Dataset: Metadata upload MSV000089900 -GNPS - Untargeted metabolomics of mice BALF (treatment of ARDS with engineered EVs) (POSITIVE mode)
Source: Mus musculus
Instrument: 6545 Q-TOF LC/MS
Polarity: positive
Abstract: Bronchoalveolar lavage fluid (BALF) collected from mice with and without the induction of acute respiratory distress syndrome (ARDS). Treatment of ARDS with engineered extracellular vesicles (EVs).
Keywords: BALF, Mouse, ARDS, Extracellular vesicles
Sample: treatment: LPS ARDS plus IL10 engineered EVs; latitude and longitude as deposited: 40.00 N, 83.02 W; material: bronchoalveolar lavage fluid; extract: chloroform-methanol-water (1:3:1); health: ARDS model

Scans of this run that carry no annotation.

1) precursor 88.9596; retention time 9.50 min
57.0679:65 59.0062:100 60.9866:73 61.0815:7 63.0004:27 65.8871:8 65.9784:62 72.9374:26 85.9636:26 86.9516:49

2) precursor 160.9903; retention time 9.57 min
68.9814:47 83.0087:18 84.9592:9 94.9890:9 100.9505:9 108.9441:14 111.0030:10 117.0015:100 142.9742:12 160.9898:71

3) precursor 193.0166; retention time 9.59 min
84.9584:52 104.9924:22 111.0108:19 116.9659:26 117.0013:70 131.0065:30 142.9487:18 160.9359:23 160.9888:100 161.0159:16

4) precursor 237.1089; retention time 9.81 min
55.0536:24 59.0466:42 84.9597:46 109.0781:20 160.8922:18 190.9407:26 192.9388:58 216.9355:20 218.9362:83 237.1060:100

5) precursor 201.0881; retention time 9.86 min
83.0481:16 84.9597:41 112.0842:25 118.9196:5 136.9304:100 147.9319:33 152.9554:16 168.9480:22 168.9820:8

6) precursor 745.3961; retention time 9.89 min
359.2017:2 554.8531:3 615.3419:2 683.6363:5 734.3562:8 737.1705:7 742.2130:6 743.3449:8 743.4528:8 745.3964:100

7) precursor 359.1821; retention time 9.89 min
185.1158:11 220.7927:4 326.9583:3 327.0664:4 327.0932:3 334.8698:3 340.9589:3 351.1986:6 351.2180:9 359.1832:100

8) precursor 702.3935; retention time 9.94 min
673.7881:8 687.9848:8 694.6931:8 695.8208:8 696.7571:8 696.8251:9 696.9965:9 699.9103:8 700.4691:8 702.3936:100

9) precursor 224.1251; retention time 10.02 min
85.0853:1 101.0934:4 130.9838:8 192.9125:1 192.9607:3 193.0328:7 198.0805:1 206.9389:6 224.1248:100

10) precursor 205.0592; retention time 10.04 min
84.9610:33 114.9521:14 124.9645:32 140.9584:19 152.9739:13 154.9734:100 168.9913:27 172.9299:13 172.9826:15 188.9704:11

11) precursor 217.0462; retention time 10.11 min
74.9301:49 84.9598:100 116.9825:55 163.0425:42 166.9915:62 171.0441:38 172.9310:32 176.9615:43 180.9739:51 188.9453:39

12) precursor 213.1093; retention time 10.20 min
84.9585:82 98.9875:89 134.9425:69 138.0265:59 139.0076:45 152.9992:100 163.0127:82 181.0830:41 184.9744:46 185.1300:41

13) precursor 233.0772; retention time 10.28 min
84.9576:97 116.0692:83 118.9193:98 128.9969:33 136.9298:30 140.9143:79 142.9807:100 156.9621:50 168.8512:51 169.0145:62

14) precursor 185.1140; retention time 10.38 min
58.9518:46 74.9266:24 83.0828:36 105.0118:28 110.0337:24 120.9540:43 121.0056:24 135.0177:30 136.9846:100 152.9786:70

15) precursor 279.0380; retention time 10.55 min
55.0546:49 84.9585:65 133.0874:40 150.9803:43 168.8575:41 214.9151:46 214.9363:32 222.2015:30 260.9489:55 279.0359:100

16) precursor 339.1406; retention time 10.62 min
58.0646:45 95.0824:40 121.0582:80 123.0405:52 137.0532:100 164.0828:34 209.0778:88 288.9508:44 303.3023:30 307.1221:40

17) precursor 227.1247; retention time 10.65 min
84.9605:100 136.9318:59 150.9224:70 162.9692:39 180.9048:64 195.9195:44 197.0260:53 198.9067:39 209.0496:46 209.1138:84

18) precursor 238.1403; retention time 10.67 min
205.9857:16 206.9388:2 206.9796:10 207.0088:2 215.8665:2 219.9791:10 221.0617:6 222.9285:1 238.1385:100

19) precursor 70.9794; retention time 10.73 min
70.5028:3 70.9807:17 71.0106:5 71.0489:100 71.0900:1 71.3047:2

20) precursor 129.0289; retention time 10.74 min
97.0041:19 100.9314:24 100.9519:4 101.0078:5 108.9544:6 109.0247:7 110.9896:1 119.9585:8 127.0315:4 129.0298:100

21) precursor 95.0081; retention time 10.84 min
60.9133:1 64.9963:3 65.0376:6 74.9993:10 75.0243:1 76.9967:1 79.9833:10 80.9961:3 92.9934:13 95.0087:100

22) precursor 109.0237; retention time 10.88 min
56.9915:4 57.0178:5 59.0047:5 76.9284:9 79.0143:38 83.9966:8 84.9607:9 90.9793:5 107.0024:8 109.0241:100

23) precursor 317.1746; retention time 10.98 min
83.0496:17 186.9187:11 221.0114:9 250.0891:8 252.9041:9 256.2240:12 267.9215:13 281.0057:7 284.8938:7 317.1722:100

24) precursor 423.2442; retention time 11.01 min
239.0608:3 353.3289:1 358.9041:1 372.8566:2 372.8910:1 376.8794:1 385.8038:1 391.0166:2 423.2449:100

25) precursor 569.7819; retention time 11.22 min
189.0427:9 233.0676:16 277.0959:11 458.2220:6 524.2621:13 524.7651:6 525.2667:6 546.2760:100 546.7789:70 547.2791:25

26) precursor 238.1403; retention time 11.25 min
95.0041:73 111.8872:56 165.0142:83 173.9383:59 174.0361:70 191.9628:44 196.1015:24 200.9684:100 205.9580:80 220.1178:51

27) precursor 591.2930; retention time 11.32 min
211.1583:1 321.1189:1 479.2924:1 528.0943:1 568.2899:14 568.7892:10 581.2900:2 585.0739:2 588.2009:1 591.2931:100

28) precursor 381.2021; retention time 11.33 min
67.0128:54 89.0605:40 111.0409:100 193.0329:47 195.0577:47 217.0905:38 267.1185:55 310.9733:38 351.2328:40 381.2009:71

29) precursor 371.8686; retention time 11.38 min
89.0598:100 133.0844:21 153.0577:21 174.0717:20 175.0812:33 196.0876:48 218.0946:33 284.1383:34 298.2002:21 364.8388:20

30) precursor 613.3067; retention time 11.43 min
233.0675:9 277.1006:3 480.2379:5 493.2447:3 568.2929:11 568.7888:6 590.3043:100 590.8054:46 591.3062:7

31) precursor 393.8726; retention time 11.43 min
89.0584:5 111.0113:4 111.0403:3 144.0728:6 177.1115:7 196.0829:3 233.0660:3 240.1097:4 379.1972:4 393.8716:100

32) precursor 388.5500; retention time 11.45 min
80.0536:36 89.0600:18 122.0581:32 199.1225:100 221.1062:34 243.1487:60 340.1798:20 365.7288:29 381.8683:25 383.7845:17

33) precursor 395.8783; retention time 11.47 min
73.0630:16 89.0598:100 106.8648:11 111.0408:45 117.0892:33 132.0537:13 175.0534:21 247.1188:9 305.9749:9 388.8690:41

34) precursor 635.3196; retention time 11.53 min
612.3160:21 612.8173:7 616.7167:2 616.8180:1 632.0567:1 632.8124:2 633.5434:2 633.6212:1 635.3195:100

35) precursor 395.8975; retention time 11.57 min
67.0145:2 80.0553:1 89.0593:3 133.0833:3 243.1492:2 287.1728:2 338.1359:2 360.8781:2 375.2213:2 395.8965:100

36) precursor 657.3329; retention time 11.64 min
601.3764:1 612.3015:1 632.3126:2 632.4070:1 634.3294:20 634.8314:9 635.3234:1 654.9017:1 655.5926:2 657.3324:100

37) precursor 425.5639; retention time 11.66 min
67.0120:33 89.0561:47 111.0421:100 133.0510:46 155.0686:68 175.0536:93 195.0566:73 219.0794:35 264.1031:55 284.1514:37

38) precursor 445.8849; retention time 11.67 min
424.2162:1 429.8727:3 430.8838:7 430.9909:1 431.3246:1 439.2253:2 445.8845:100

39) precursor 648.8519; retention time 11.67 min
67.0518:2 79.0538:2 81.0327:4 121.0607:2 121.0984:2 238.1232:2 334.6989:2 626.3375:13 626.8455:4 648.8524:100

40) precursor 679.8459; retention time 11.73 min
189.0447:3 233.0687:8 277.0933:5 634.3265:4 634.8304:5 656.3420:100 656.8428:84 657.3468:35

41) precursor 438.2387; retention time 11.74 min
67.0153:6 89.0590:15 133.0853:6 144.0759:5 177.1113:3 210.1121:2 233.0667:5 306.1502:2 423.2205:3 438.2330:100

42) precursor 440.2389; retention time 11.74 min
67.0157:8 89.0596:9 111.0376:8 116.0768:4 133.0840:7 217.0853:4 221.1062:3 357.8126:2 388.8533:2 440.2408:100

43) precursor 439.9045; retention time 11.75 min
89.0590:4 91.0659:2 111.0379:10 130.0482:4 131.0259:3 132.0587:3 175.0546:4 177.0869:3 396.2039:4 439.9031:100

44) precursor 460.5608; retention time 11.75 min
333.0406:1 369.7486:1 428.8817:1 442.2603:1 444.8763:1 445.2253:9 445.8932:1 454.0692:2 454.4274:1 460.5608:100

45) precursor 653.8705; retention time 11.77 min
588.7440:5 648.7984:9 648.9367:7 650.0233:5 650.9316:5 651.5630:5 651.8149:6 651.9624:8 652.1245:10 653.8695:100

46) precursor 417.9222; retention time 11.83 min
124.0785:4 155.0971:4 177.1115:4 199.1250:1 243.1507:10 265.1628:2 307.1737:1 309.1891:2 318.1927:2 417.9231:100

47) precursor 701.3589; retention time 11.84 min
114.9709:1 643.6482:1 669.3621:1 678.3557:21 678.8531:7 678.9861:2 679.0572:1 691.8658:1 699.1257:2 701.3593:100

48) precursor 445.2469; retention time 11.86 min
89.0605:2 133.0831:2 175.8051:1 185.1254:1 233.7889:3 276.1548:1 417.8810:2 430.3925:1 440.2635:2 445.2473:100

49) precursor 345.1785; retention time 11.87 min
73.0637:53 89.0583:100 145.0226:50 174.0731:57 189.0416:47 196.0842:31 233.0711:37 237.0566:34 240.1070:53 303.1128:46

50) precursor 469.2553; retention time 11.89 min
188.1032:1 453.7294:1 469.2556:100

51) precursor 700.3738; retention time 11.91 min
599.3229:2 642.5482:1 663.7372:1 670.4017:3 670.9022:2 671.2062:1 674.5485:2 678.6298:1 696.1364:2 700.3727:100

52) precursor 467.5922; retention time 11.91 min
67.0157:66 89.0596:100 133.0842:70 144.0760:27 177.1114:37 210.1119:29 233.0706:15 262.1225:13 284.1361:17 452.9062:32

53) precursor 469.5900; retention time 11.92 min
89.0604:73 111.0414:100 131.0704:54 151.0319:62 175.0540:74 177.1058:47 221.1051:62 265.0960:57 342.1590:52 443.3485:48

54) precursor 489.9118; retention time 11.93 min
189.0439:12 233.0687:32 277.0948:17 445.2189:10 459.8993:42 460.2365:18 460.5631:10 474.5757:100 474.9108:60 475.2470:11

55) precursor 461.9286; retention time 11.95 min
89.0584:1 221.1390:2 232.1283:3 265.1434:3 265.1607:3 266.1657:2 323.8460:1 437.7529:1 455.9257:2 461.9298:100

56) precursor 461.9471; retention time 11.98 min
89.0598:2 133.0851:1 177.1108:2 221.1382:3 243.1508:3 265.1628:6 309.1879:2 331.2042:2 353.2125:2 461.9476:100

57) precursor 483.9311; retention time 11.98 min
67.0152:1 89.0589:1 188.1051:2 462.2512:1 469.2458:1 470.5274:1 483.9310:100

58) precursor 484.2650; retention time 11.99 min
67.0132:2 111.0419:6 131.0267:4 133.0829:2 195.0585:2 199.0917:3 263.1084:2 469.2422:2 474.2380:2 484.2646:100

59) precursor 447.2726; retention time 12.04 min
133.0817:2 177.1007:3 221.1376:16 265.1642:16 287.1785:3 331.1998:3 354.2209:2 417.3930:2 419.7514:2 447.2729:100

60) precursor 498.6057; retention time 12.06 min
199.1253:1 465.3761:1 492.5966:1 498.6056:100

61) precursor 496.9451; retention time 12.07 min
67.0157:42 73.0636:16 80.0554:33 89.0594:100 133.0856:69 144.0751:22 166.0911:25 177.1128:35 218.0947:18 331.1695:16

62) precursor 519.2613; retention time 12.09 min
189.0429:17 233.0696:18 277.0951:15 474.5785:13 489.2497:28 489.5894:23 489.9236:10 503.9273:100 504.2625:51 504.5949:27

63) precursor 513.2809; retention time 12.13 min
240.1142:1 464.3299:1 497.2645:1 497.6032:1 498.5951:1 506.2638:1 506.5989:1 513.2812:100

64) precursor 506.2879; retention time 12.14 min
133.0862:1 166.0873:2 254.1448:1 287.1509:1 323.8394:1 353.1914:1 415.3222:1 452.2205:1 499.9557:1 506.2877:100

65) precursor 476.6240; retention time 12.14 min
80.0535:42 89.0589:30 146.0948:23 155.0983:48 177.1104:33 199.1246:53 221.1372:49 243.1528:100 265.1634:72 287.1805:35

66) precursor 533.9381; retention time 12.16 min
189.0425:14 233.0680:25 277.0934:11 489.2495:8 489.5893:12 503.9237:15 504.2626:25 518.6025:100 518.9378:57 519.2728:36

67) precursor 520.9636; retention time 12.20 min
67.0137:1 89.0602:1 133.0858:2 210.1156:1 232.1288:1 320.1812:1 397.2206:1 505.9503:1 514.6270:1 520.9632:100

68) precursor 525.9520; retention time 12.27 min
188.1007:2 221.1387:2 427.7371:1 432.6606:1 496.9742:2 505.9823:1 506.3015:1 520.6409:7 521.0182:2 525.9510:100

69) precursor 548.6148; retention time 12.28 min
527.9670:2 528.3040:2 528.6462:5 530.2699:2 532.6100:3 533.2780:11 533.6089:3 533.9448:3 542.6249:3 548.6169:100

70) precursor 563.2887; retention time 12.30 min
189.0412:9 233.0679:12 277.0933:11 489.2554:6 498.2537:7 533.2768:22 533.6111:26 547.9539:100 548.2874:62 548.6230:42

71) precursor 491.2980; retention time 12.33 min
89.0570:4 199.1231:5 212.1318:8 243.1501:10 265.1606:12 309.1826:8 354.2186:5 479.9290:6 486.2823:5 491.2975:100

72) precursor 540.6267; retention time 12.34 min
276.1526:1 520.6335:2 525.9459:1 529.7578:2 530.5879:2 534.3160:2 535.3247:1 535.6528:1 540.6262:100

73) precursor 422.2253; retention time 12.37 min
166.0928:2 167.0773:2 265.1651:1 276.1548:1 389.0924:1 411.4286:1 416.7125:2 417.9397:1 418.2306:2 422.2253:100

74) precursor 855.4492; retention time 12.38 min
818.7165:1 832.4471:10 832.8994:1 832.9580:4 833.4333:1 838.7752:2 845.4299:1 855.4493:100

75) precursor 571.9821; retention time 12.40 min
555.2913:1 557.3079:1 571.9825:100

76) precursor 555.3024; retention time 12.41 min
287.1760:1 298.1621:1 327.1645:1 452.8654:1 473.8960:1 535.6573:3 548.6402:1 549.9940:7 550.3417:2 555.3011:100

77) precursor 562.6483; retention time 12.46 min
133.0864:2 174.0727:1 284.1427:1 461.6594:3 469.2558:2 518.2920:2 542.6443:2 546.6125:3 557.3296:5 562.6485:100

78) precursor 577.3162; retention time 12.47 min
177.1129:2 219.1085:1 233.7881:2 328.1683:2 557.6608:2 557.9976:1 561.9449:2 562.9562:1 571.9838:2 577.3190:100

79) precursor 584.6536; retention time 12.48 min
403.2382:1 509.4379:1 564.6553:1 564.9883:2 578.3615:1 584.6526:100

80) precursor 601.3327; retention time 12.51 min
455.4985:1 502.9755:1 579.6557:1 580.3059:1 580.9902:1 586.2354:1 586.6431:1 586.9832:1 593.9850:1 601.3329:100

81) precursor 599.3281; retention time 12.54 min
221.1399:1 512.7381:1 572.0055:1 579.3436:3 579.6765:3 589.8920:2 594.3432:2 594.5672:1 596.3024:2 599.3284:100

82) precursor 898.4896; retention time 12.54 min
80.0458:1 730.3843:1 866.4771:2 889.2773:2 890.0008:1 894.1093:2 895.9005:1 896.7788:2 898.4896:100

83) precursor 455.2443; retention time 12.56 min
67.0134:4 89.0607:6 111.0405:6 131.0603:5 133.0839:4 144.0773:3 196.0839:4 276.1532:4 444.4810:6 455.2426:100

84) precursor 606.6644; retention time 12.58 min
507.8118:2 543.9814:2 584.9781:3 585.3300:2 587.0057:4 591.9761:10 592.3160:4 594.6662:2 595.2098:2 606.6677:100

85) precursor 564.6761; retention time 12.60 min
117.0890:2 124.0800:2 131.0667:2 133.0858:2 221.1352:4 265.1631:2 331.2077:2 485.7810:2 551.3377:1 564.6764:100

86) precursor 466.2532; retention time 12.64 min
177.1113:3 439.9959:2 449.7465:3 449.9888:2 460.7642:3 461.2792:3 462.2637:6 462.5286:3 462.5500:2 466.2571:100

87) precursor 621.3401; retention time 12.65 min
277.8121:2 592.6623:2 599.6538:6 601.3531:5 602.0106:2 606.6506:6 606.9880:2 611.9285:2 619.5332:2 621.3436:100

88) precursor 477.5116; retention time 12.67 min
67.0155:4 73.0641:5 89.0586:17 131.0597:4 133.0838:4 144.0769:7 232.1272:3 433.2313:3 466.2448:4 477.5066:100

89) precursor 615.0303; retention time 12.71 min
89.0576:6 133.0864:6 177.1105:8 191.7677:4 478.2779:3 605.0887:3 606.0752:4 608.3710:3 608.6849:6 615.0330:100

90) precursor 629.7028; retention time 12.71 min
89.0593:1 133.0862:2 144.0765:1 168.1089:1 177.1110:2 188.1016:3 232.1279:2 331.6985:1 623.3533:5 629.6995:100

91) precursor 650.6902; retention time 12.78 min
210.1137:3 359.2113:3 512.6112:3 615.6910:2 629.0026:3 629.0306:3 630.0599:2 635.9961:4 647.8972:2 650.6935:100

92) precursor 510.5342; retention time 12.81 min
214.8557:2 221.1171:1 276.1548:2 483.5135:2 499.5269:1 500.0089:2 505.0233:2 505.7776:1 506.2894:4 510.5360:100

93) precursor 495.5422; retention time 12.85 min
133.0746:2 155.0970:3 199.1214:3 243.1505:4 257.8172:2 279.8151:2 348.7079:3 375.2154:3 437.5238:2 495.5431:100

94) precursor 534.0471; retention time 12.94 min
67.0143:3 89.0583:11 111.0413:3 133.0849:7 134.0894:2 177.1109:2 191.7683:3 262.1188:3 512.0333:2 534.0436:100

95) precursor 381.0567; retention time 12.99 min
251.1266:2 316.9159:1 320.9571:1 330.9118:1 333.0519:1 336.6875:2 348.8945:1 348.9706:3 365.4066:4 381.0566:100

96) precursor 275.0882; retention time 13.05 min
84.9588:88 129.0193:52 129.0734:44 147.0779:36 158.1566:90 178.9310:100 210.9288:36 210.9739:37 242.9898:68 243.0900:44

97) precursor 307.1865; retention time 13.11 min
131.0869:7 160.9895:6 215.0595:5 225.1137:8 237.0128:7 243.0877:12 249.1387:6 253.8833:5 275.0716:6 307.1877:100

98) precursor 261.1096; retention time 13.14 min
84.9567:44 141.8997:36 150.0091:55 160.9153:100 188.9685:57 196.9455:38 211.0028:70 211.0931:71 226.9049:46 228.8550:41

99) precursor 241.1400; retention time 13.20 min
81.0672:53 82.9763:100 84.9603:64 90.9755:37 105.0338:81 185.9567:52 196.1230:36 196.9312:39 209.0688:72 222.9245:51

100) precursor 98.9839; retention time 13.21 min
70.9783:52 80.9739:100 82.9596:5 98.9843:84
